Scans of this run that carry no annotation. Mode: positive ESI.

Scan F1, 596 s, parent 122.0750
Peak m/z | intensity (%)
----- | -----
54.0357 | 12
56.0511 | 14
61.9817 | 9
81.0470 | 41
81.9098 | 10
104.0737 | 27
122.0748 | 100

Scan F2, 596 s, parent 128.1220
Peak m/z | intensity (%)
----- | -----
58.0670 | 4
59.0623 | 7
70.0672 | 43
72.0829 | 4
85.0786 | 32
86.0627 | 4
99.9385 | 4
111.0949 | 100
128.1218 | 13

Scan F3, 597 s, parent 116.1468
Peak m/z | intensity (%)
----- | -----
53.0042 | 1
53.0403 | 1
53.8969 | 1
55.0559 | 1
56.0513 | 2
57.0718 | 3
58.0670 | 1
60.0462 | 1
70.0672 | 7
71.0876 | 3
72.0829 | 4
74.0985 | 48
79.0561 | 1
81.0721 | 7
98.0992 | 48
98.8744 | 1
116.1468 | 100

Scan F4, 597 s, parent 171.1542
Peak m/z | intensity (%)
----- | -----
55.0561 | 22
72.0465 | 100
83.0880 | 26
89.0735 | 94
100.1149 | 80
171.1541 | 91

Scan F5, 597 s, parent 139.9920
Peak m/z | intensity (%)
----- | -----
56.0513 | 5
57.0466 | 5
58.0307 | 14
58.0670 | 27
68.0516 | 3
69.0720 | 3
70.0672 | 9
71.0624 | 6
72.0828 | 4
81.0470 | 6
82.0675 | 6
83.0628 | 12
95.0631 | 5
96.0835 | 4
97.0790 | 8
98.0741 | 100
99.0582 | 16
99.0945 | 8
108.0715 | 3
116.9751 | 3
122.0748 | 36
123.0951 | 9

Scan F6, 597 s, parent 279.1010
Peak m/z | intensity (%)
----- | -----
108.0471 | 5
116.0304 | 4
124.0902 | 10
149.0276 | 16
173.0564 | 4
201.0525 | 26
204.0489 | 10
219.0632 | 43
237.9911 | 4
279.1011 | 100

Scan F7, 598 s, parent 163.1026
Peak m/z | intensity (%)
----- | -----
54.0357 | 86
81.0471 | 64
82.0548 | 71
95.0630 | 6
97.0787 | 8
122.0749 | 100
122.8962 | 6
123.0828 | 39
136.0907 | 21
140.0862 | 17
163.1025 | 69

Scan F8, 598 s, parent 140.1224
Peak m/z | intensity (%)
----- | -----
55.0310 | 10
56.0512 | 5
57.9366 | 5
58.0307 | 16
58.0670 | 82
68.0512 | 6
69.0719 | 17
70.0672 | 17
71.0625 | 11
72.0829 | 8
81.0471 | 8
82.0674 | 7
83.0628 | 26
95.0631 | 8
97.0788 | 13
98.0741 | 100
99.0582 | 8
108.0712 | 5
116.9752 | 16
122.0748 | 34
123.0955 | 10
140.1226 | 19

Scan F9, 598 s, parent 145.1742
Peak m/z | intensity (%)
----- | -----
62.9310 | 33
72.0828 | 1
80.9414 | 1
100.1149 | 15
103.9585 | 5
121.9697 | 100
122.9732 | 1
131.9656 | 2

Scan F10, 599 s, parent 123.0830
Peak m/z | intensity (%)
----- | -----
54.0356 | 5
55.0308 | 2
67.0564 | 2
81.0470 | 5
82.0549 | 100
83.0627 | 12
89.9983 | 2
95.0632 | 5
96.0711 | 3
123.0839 | 38

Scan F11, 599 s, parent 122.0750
Peak m/z | intensity (%)
----- | -----
54.0356 | 13
56.0512 | 1
68.0514 | 1
70.0671 | 1
80.0393 | 1
81.0470 | 37
82.0505 | 1
82.0549 | 9
95.0631 | 8
102.9917 | 1
104.0739 | 1
105.0477 | 2
105.0727 | 1
110.9808 | 1
115.8912 | 1
122.0748 | 100

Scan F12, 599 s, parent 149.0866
Peak m/z | intensity (%)
----- | -----
52.9221 | 1
67.0311 | 100
70.9989 | 1
81.0472 | 2
83.9380 | 1
85.1133 | 1
107.0632 | 2
108.0586 | 5
108.0716 | 12
109.0792 | 4
122.0748 | 9
129.8844 | 1
149.0864 | 13

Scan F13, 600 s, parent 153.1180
Peak m/z | intensity (%)
----- | -----
54.0355 | 3
56.0514 | 2
59.0623 | 5
68.0516 | 11
69.0468 | 5
70.0672 | 28
71.0625 | 14
72.0829 | 5
83.0628 | 4
85.0785 | 19
89.0047 | 3
95.0631 | 24
97.0787 | 3
109.0794 | 6
110.0746 | 38
111.0702 | 3
111.0826 | 20
111.0948 | 27
112.0902 | 100
126.1062 | 5
136.0910 | 29
153.1178 | 57

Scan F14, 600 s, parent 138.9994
Peak m/z | intensity (%)
----- | -----
54.0357 | 24
55.0558 | 5
56.0514 | 32
56.9441 | 8
57.0466 | 26
59.0624 | 6
70.0672 | 10
71.0624 | 10
81.0471 | 64
81.0721 | 5
82.0671 | 6
83.0627 | 7
94.0674 | 5
95.0630 | 17
96.0834 | 17
97.0787 | 19
98.0742 | 100
98.0996 | 7
111.0947 | 7
113.9667 | 7
122.0748 | 62
122.1004 | 7

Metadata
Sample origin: Mus musculus
Acquired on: Q Exactive
Study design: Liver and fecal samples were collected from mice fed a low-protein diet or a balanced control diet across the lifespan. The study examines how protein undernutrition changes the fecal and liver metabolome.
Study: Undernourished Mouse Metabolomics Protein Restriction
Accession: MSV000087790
